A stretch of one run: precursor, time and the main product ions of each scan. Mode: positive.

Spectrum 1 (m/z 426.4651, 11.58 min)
peak|peak_mz|rel. int.
1|142.1633|6
2|300.3260|56
3|301.3307|18
4|338.3769|100
5|339.3815|19
6|340.3925|11
7|356.3874|51
8|357.3949|9
9|424.4873|54
10|426.4633|22

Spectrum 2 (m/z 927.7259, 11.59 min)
peak|peak_mz|rel. int.
1|449.2888|15
2|461.3553|22
3|573.3659|16
4|672.4902|21
5|755.5870|28
6|756.5910|18
7|757.6093|20
8|773.5957|36
9|774.5936|22
10|927.7334|100

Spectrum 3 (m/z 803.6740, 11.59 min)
peak|peak_mz|rel. int.
1|164.0152|5
2|267.1441|5
3|717.4813|5
4|734.6652|16
5|735.6083|5
6|735.6722|7
7|756.6370|5
8|799.5959|5
9|801.6779|6
10|803.6743|100

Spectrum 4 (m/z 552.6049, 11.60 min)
peak|peak_mz|rel. int.
1|267.2664|30
2|268.2883|6
3|282.3086|6
4|296.3301|60
5|297.3370|11
6|314.3033|10
7|356.3862|40
8|357.3947|13
9|550.6085|92
10|552.6042|100

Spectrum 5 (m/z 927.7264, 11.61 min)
peak|peak_mz|rel. int.
1|319.2221|32
2|461.3609|38
3|672.4954|25
4|755.5729|23
5|773.5905|49
6|774.6017|27
7|839.6398|47
8|840.6342|42
9|909.7135|36
10|927.7281|100

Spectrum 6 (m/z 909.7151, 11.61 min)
peak|peak_mz|rel. int.
1|335.2191|28
2|780.6195|39
3|781.6029|26
4|783.6144|51
5|784.6194|32
6|821.6295|100
7|822.6243|57
8|891.7044|42
9|907.6954|23
10|909.7092|91

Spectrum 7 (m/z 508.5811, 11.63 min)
peak|peak_mz|rel. int.
1|254.2789|1
2|256.3013|2
3|272.3009|1
4|284.3319|3
5|338.3784|3
6|340.3878|1
7|356.3880|35
8|357.3941|6
9|506.5665|1
10|508.5815|100

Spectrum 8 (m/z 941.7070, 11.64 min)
peak|peak_mz|rel. int.
1|781.5968|100
2|782.6001|41
3|795.6083|34
4|796.6108|21
5|797.6142|18
6|809.6357|45
7|810.6302|34
8|811.6320|24
9|907.6959|22
10|941.7088|66

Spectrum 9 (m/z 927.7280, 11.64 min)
peak|peak_mz|rel. int.
1|319.2222|36
2|461.3603|36
3|613.4780|23
4|797.6082|28
5|839.6378|73
6|840.6405|36
7|909.7107|72
8|910.7244|33
9|925.7114|41
10|927.7280|100

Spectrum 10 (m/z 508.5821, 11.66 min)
peak|peak_mz|rel. int.
1|256.3033|3
2|284.3306|3
3|285.3345|1
4|338.3805|2
5|339.3832|1
6|340.3946|1
7|356.3880|31
8|357.3911|9
9|506.5608|1
10|508.5820|100

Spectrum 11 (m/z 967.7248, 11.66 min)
peak|peak_mz|rel. int.
1|333.2044|27
2|729.5165|25
3|807.6118|100
4|808.6210|32
5|809.6257|24
6|821.6301|34
7|841.6150|22
8|903.7554|21
9|933.7122|21
10|967.7353|72

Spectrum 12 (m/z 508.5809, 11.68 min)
peak|peak_mz|rel. int.
1|256.2982|2
2|272.2978|1
3|284.3328|3
4|300.3234|1
5|338.3770|4
6|339.3860|1
7|340.3982|1
8|356.3884|37
9|357.3930|6
10|508.5807|100

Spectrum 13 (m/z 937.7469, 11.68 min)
peak|peak_mz|rel. int.
1|335.2206|26
2|807.6437|22
3|808.6492|41
4|809.6306|100
5|810.6383|60
6|847.6456|40
7|848.6484|32
8|849.6653|33
9|935.7315|28
10|937.7419|45

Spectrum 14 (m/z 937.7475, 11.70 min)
peak|peak_mz|rel. int.
1|317.2108|24
2|807.6418|26
3|808.6605|58
4|809.6384|100
5|810.6313|58
6|811.6330|20
7|847.6358|33
8|848.6504|30
9|935.7291|41
10|937.7432|48

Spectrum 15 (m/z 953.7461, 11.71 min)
peak|peak_mz|rel. int.
1|240.0608|20
2|335.2191|19
3|823.6119|100
4|824.6078|41
5|825.6208|23
6|863.6374|26
7|865.6492|36
8|935.7368|39
9|951.7162|27
10|953.7350|87

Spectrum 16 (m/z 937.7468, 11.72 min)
peak|peak_mz|rel. int.
1|335.2191|39
2|807.6401|28
3|808.6529|48
4|809.6274|100
5|810.6378|40
6|847.6375|34
7|849.6469|29
8|918.7233|21
9|935.7297|38
10|937.7488|36

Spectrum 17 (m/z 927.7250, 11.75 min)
peak|peak_mz|rel. int.
1|501.3441|21
2|797.5909|75
3|798.5876|40
4|837.6250|39
5|839.6251|20
6|843.6104|30
7|907.7133|20
8|909.7050|21
9|925.7053|44
10|927.7181|100

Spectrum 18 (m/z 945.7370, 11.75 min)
peak|peak_mz|rel. int.
1|181.0465|30
2|240.0579|32
3|253.0690|33
4|353.1558|49
5|377.2618|49
6|449.2827|28
7|461.3573|67
8|549.3729|47
9|742.6111|36
10|945.7413|100

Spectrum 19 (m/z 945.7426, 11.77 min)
peak|peak_mz|rel. int.
1|240.0613|30
2|253.0684|20
3|353.1558|33
4|377.2654|31
5|449.2839|21
6|461.3598|44
7|477.3574|20
8|549.3779|40
9|742.6113|29
10|945.7419|100

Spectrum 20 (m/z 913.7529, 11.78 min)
peak|peak_mz|rel. int.
1|253.0701|22
2|780.6234|25
3|781.5887|44
4|782.5981|53
5|783.6049|100
6|784.6196|50
7|785.6318|28
8|825.6629|62
9|826.6639|34
10|913.7410|39

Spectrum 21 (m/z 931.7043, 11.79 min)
peak|peak_mz|rel. int.
1|335.2189|26
2|678.4776|23
3|799.6138|23
4|801.6172|21
5|802.6076|49
6|807.6160|27
7|843.6063|100
8|844.6146|57
9|913.6953|56
10|931.7078|82

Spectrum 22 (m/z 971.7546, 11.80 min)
peak|peak_mz|rel. int.
1|319.2201|21
2|409.2278|23
3|462.2950|22
4|475.3025|21
5|487.3816|49
6|575.3976|30
7|576.4023|21
8|768.6318|28
9|903.7455|23
10|971.7564|100

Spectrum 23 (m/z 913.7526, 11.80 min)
peak|peak_mz|rel. int.
1|781.6257|25
2|782.5956|33
3|783.6144|100
4|784.6090|28
5|785.6387|16
6|825.6576|33
7|826.6637|13
8|827.6631|13
9|895.7303|13
10|913.7515|33

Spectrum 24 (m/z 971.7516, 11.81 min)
peak|peak_mz|rel. int.
1|253.0661|25
2|281.1352|24
3|353.1574|25
4|403.2761|24
5|487.3757|28
6|562.3912|25
7|575.3848|48
8|576.3975|23
9|768.6137|28
10|971.7507|100

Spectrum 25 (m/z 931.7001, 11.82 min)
peak|peak_mz|rel. int.
1|335.2139|32
2|762.5760|32
3|799.5997|29
4|802.6088|36
5|803.6115|24
6|807.6048|23
7|843.6102|100
8|844.6148|59
9|913.6879|43
10|931.6993|67

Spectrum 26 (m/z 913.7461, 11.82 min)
peak|peak_mz|rel. int.
1|207.0956|15
2|501.3551|17
3|781.6139|23
4|782.6172|16
5|783.6094|100
6|784.6095|43
7|785.6133|15
8|825.6594|40
9|826.6674|17
10|913.7412|26

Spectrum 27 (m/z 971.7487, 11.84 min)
peak|peak_mz|rel. int.
1|353.1585|35
2|365.2278|21
3|403.2760|25
4|409.2179|22
5|487.3732|41
6|562.3829|20
7|575.3857|23
8|687.4784|22
9|768.6237|24
10|971.7515|100

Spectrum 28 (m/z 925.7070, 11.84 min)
peak|peak_mz|rel. int.
1|613.4786|25
2|795.5726|54
3|797.5953|100
4|798.5909|45
5|799.6002|82
6|800.6146|42
7|837.6243|82
8|838.6269|30
9|909.6926|28
10|925.7125|83

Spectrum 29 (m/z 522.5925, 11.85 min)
peak|peak_mz|rel. int.
1|184.2047|4
2|268.2971|3
3|270.3101|7
4|271.3298|4
5|282.3216|5
6|296.3282|6
7|328.3552|14
8|329.3623|5
9|520.5802|10
10|522.5912|100

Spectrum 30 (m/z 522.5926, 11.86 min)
peak|peak_mz|rel. int.
1|267.2467|2
2|268.2981|7
3|270.3176|6
4|272.2914|3
5|282.3156|4
6|296.3301|2
7|328.3577|14
8|356.3887|3
9|520.5762|3
10|522.5918|100

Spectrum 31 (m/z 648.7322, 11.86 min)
peak|peak_mz|rel. int.
1|165.0950|4
2|208.1039|3
3|282.3233|3
4|324.3581|3
5|326.3993|3
6|328.3606|3
7|340.3998|5
8|433.3142|3
9|646.6956|5
10|648.7335|100

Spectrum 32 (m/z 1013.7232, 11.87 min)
peak|peak_mz|rel. int.
1|229.0808|88
2|301.2099|64
3|341.2044|100
4|343.2176|40
5|375.2412|61
6|661.4572|68
7|671.4767|54
8|816.5957|38
9|945.7328|85
10|946.7356|53

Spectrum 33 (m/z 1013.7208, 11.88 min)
peak|peak_mz|rel. int.
1|229.0795|76
2|301.2116|57
3|341.2018|91
4|343.2166|29
5|375.2454|61
6|631.4833|34
7|661.4683|32
8|815.5933|35
9|945.7352|100
10|946.7405|63

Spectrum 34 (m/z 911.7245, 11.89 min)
peak|peak_mz|rel. int.
1|207.0996|8
2|501.3531|8
3|527.3717|7
4|781.5806|7
5|782.5975|8
6|783.6058|100
7|784.6086|46
8|785.6210|11
9|825.6558|17
10|895.7452|7

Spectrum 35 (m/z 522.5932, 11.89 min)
peak|peak_mz|rel. int.
1|268.2929|5
2|284.3235|6
3|296.3272|7
4|310.3432|3
5|328.3556|8
6|329.3585|3
7|356.3872|5
8|370.4042|4
9|506.5480|3
10|522.5917|100

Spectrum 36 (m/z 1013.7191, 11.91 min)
peak|peak_mz|rel. int.
1|217.0782|53
2|229.0796|82
3|301.2087|60
4|341.2063|63
5|359.2150|33
6|375.2483|36
7|661.4559|57
8|815.5996|62
9|945.7346|100
10|946.7292|64

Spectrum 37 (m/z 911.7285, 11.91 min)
peak|peak_mz|rel. int.
1|207.0976|17
2|501.3484|7
3|527.3707|13
4|782.5878|8
5|783.6098|100
6|784.6099|45
7|785.6147|11
8|825.6545|20
9|826.6529|11
10|911.7178|10

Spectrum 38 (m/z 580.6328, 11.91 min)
peak|peak_mz|rel. int.
1|268.2929|8
2|282.3091|8
3|300.2885|6
4|300.3242|36
5|323.3261|7
6|338.3851|10
7|384.4146|6
8|577.6443|8
9|578.6446|100
10|580.6376|63

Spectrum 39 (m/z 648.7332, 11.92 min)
peak|peak_mz|rel. int.
1|254.0812|3
2|295.1203|3
3|328.3535|11
4|340.3867|3
5|352.3937|4
6|606.6461|5
7|646.7214|8
8|648.7313|100

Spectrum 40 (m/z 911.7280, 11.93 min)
peak|peak_mz|rel. int.
1|501.3464|11
2|527.3735|12
3|781.6014|13
4|782.5944|8
5|783.4861|6
6|783.6113|100
7|784.6169|50
8|785.6259|16
9|825.6548|10
10|911.7327|10

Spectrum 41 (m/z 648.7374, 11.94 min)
peak|peak_mz|rel. int.
1|121.0947|4
2|135.0824|5
3|153.1324|4
4|328.3503|5
5|340.3903|5
6|354.3696|4
7|495.5285|4
8|646.6379|5
9|646.7269|10
10|648.7340|100

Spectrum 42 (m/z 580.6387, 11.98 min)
peak|peak_mz|rel. int.
1|239.2449|5
2|270.3144|7
3|272.2865|6
4|284.3286|9
5|285.3369|7
6|300.3259|36
7|301.3234|10
8|340.3990|6
9|578.6551|100
10|580.6382|68

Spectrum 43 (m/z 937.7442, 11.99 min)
peak|peak_mz|rel. int.
1|527.3751|14
2|807.6199|19
3|808.6057|12
4|809.6253|100
5|810.6330|36
6|811.6464|18
7|812.6602|9
8|933.6978|11
9|935.7299|12
10|937.7426|11

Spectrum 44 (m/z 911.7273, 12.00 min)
peak|peak_mz|rel. int.
1|207.0986|18
2|317.2138|12
3|601.5226|13
4|781.5949|100
5|782.5970|38
6|783.6066|85
7|784.6093|47
8|785.6100|13
9|909.7391|13
10|911.7173|29

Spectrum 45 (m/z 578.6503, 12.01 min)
peak|peak_mz|rel. int.
1|267.2616|4
2|268.2965|7
3|295.2977|6
4|296.3374|6
5|300.3251|20
6|324.3638|6
7|326.3797|6
8|562.6323|7
9|576.6342|13
10|578.6514|100

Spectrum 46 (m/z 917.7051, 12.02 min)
peak|peak_mz|rel. int.
1|240.0537|33
2|377.2663|27
3|449.2896|41
4|461.3566|42
5|573.4725|37
6|745.5912|100
7|746.6019|41
8|883.6849|40
9|883.7139|35
10|917.7111|75

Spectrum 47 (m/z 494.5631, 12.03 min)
peak|peak_mz|rel. int.
1|268.2996|7
2|282.3188|6
3|300.3315|24
4|324.3251|5
5|342.3357|6
6|354.3684|5
7|366.4037|5
8|381.8051|5
9|492.5456|10
10|494.5614|100

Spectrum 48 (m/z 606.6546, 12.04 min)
peak|peak_mz|rel. int.
1|267.2678|5
2|296.3316|7
3|300.3302|3
4|323.3268|3
5|340.3947|4
6|352.3916|8
7|353.3978|3
8|356.3811|3
9|604.6390|6
10|606.6546|100

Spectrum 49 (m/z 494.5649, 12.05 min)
peak|peak_mz|rel. int.
1|268.2931|4
2|280.3079|3
3|284.3212|4
4|300.3259|12
5|311.2984|4
6|336.8021|6
7|397.8310|3
8|491.5345|4
9|492.5461|3
10|494.5659|100

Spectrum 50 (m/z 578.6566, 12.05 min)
peak|peak_mz|rel. int.
1|268.3018|10
2|270.3149|14
3|282.3147|8
4|295.2971|12
5|296.3043|7
6|300.3243|22
7|326.3829|14
8|352.3968|7
9|576.6387|14
10|578.6578|100

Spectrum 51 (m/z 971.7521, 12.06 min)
peak|peak_mz|rel. int.
1|489.3884|31
2|711.4802|88
3|712.4857|37
4|729.5257|27
5|823.6041|32
6|841.6154|100
7|842.6184|55
8|883.6622|95
9|884.6687|39
10|971.7509|76

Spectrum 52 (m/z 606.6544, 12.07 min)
peak|peak_mz|rel. int.
1|267.2692|6
2|282.3172|4
3|296.3289|6
4|323.3309|5
5|328.3425|3
6|340.3936|4
7|352.3919|6
8|590.6763|3
9|604.6406|7
10|606.6537|100

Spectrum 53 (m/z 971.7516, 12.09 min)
peak|peak_mz|rel. int.
1|240.0588|33
2|405.2971|30
3|489.3879|54
4|711.4864|83
5|712.4866|35
6|841.6172|83
7|842.6200|54
8|883.6614|94
9|884.6661|59
10|971.7526|100

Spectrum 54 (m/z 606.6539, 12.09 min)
peak|peak_mz|rel. int.
1|267.2631|5
2|282.3153|4
3|296.3357|8
4|323.3278|4
5|328.3575|3
6|352.3870|6
7|590.6640|6
8|604.6350|3
9|604.6780|5
10|606.6561|100

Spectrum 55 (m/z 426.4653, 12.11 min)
peak|peak_mz|rel. int.
1|228.2727|13
2|268.2964|8
3|272.2949|100
4|273.2957|17
5|282.3167|13
6|300.3252|33
7|338.3782|39
8|356.3870|43
9|357.3924|20
10|424.4874|87

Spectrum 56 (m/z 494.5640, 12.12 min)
peak|peak_mz|rel. int.
1|300.3229|17
2|318.7908|10
3|336.8001|12
4|343.8254|9
5|354.8129|15
6|363.7901|7
7|381.8015|25
8|426.7876|11
9|465.7874|8
10|494.5636|100

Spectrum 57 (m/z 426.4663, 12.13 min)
peak|peak_mz|rel. int.
1|256.3071|5
2|272.2949|32
3|273.2981|8
4|300.3219|20
5|310.3448|6
6|338.3752|28
7|340.3938|6
8|356.3892|62
9|357.3939|19
10|424.4873|100

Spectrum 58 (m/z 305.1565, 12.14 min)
peak|peak_mz|rel. int.
1|160.0798|4
2|190.0872|4
3|216.0852|4
4|265.1234|4
5|270.2787|4
6|303.1390|6
7|305.1556|100

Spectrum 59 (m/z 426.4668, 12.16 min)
peak|peak_mz|rel. int.
1|172.2157|5
2|272.2954|23
3|273.2978|7
4|282.3145|6
5|300.3238|11
6|338.3788|17
7|339.3816|8
8|356.3891|40
9|357.3893|7
10|424.4876|100

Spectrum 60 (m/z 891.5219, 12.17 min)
peak|peak_mz|rel. int.
1|279.0239|6
2|283.0187|100
3|367.2792|5
4|453.0846|5
5|501.3539|6
6|613.4848|7
7|614.4890|5
8|761.3820|18
9|857.5193|8
10|891.5257|10

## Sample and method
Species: Trachymyrmex septentrionalis fungus garden with fungus
Instrument: maXis
Study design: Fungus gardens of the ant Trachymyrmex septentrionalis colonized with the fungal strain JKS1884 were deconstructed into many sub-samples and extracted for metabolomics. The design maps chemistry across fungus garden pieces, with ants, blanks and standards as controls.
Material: fungus garden
Extract: dichloromethane-methanol 2:1
Strain: JKS1884
Method: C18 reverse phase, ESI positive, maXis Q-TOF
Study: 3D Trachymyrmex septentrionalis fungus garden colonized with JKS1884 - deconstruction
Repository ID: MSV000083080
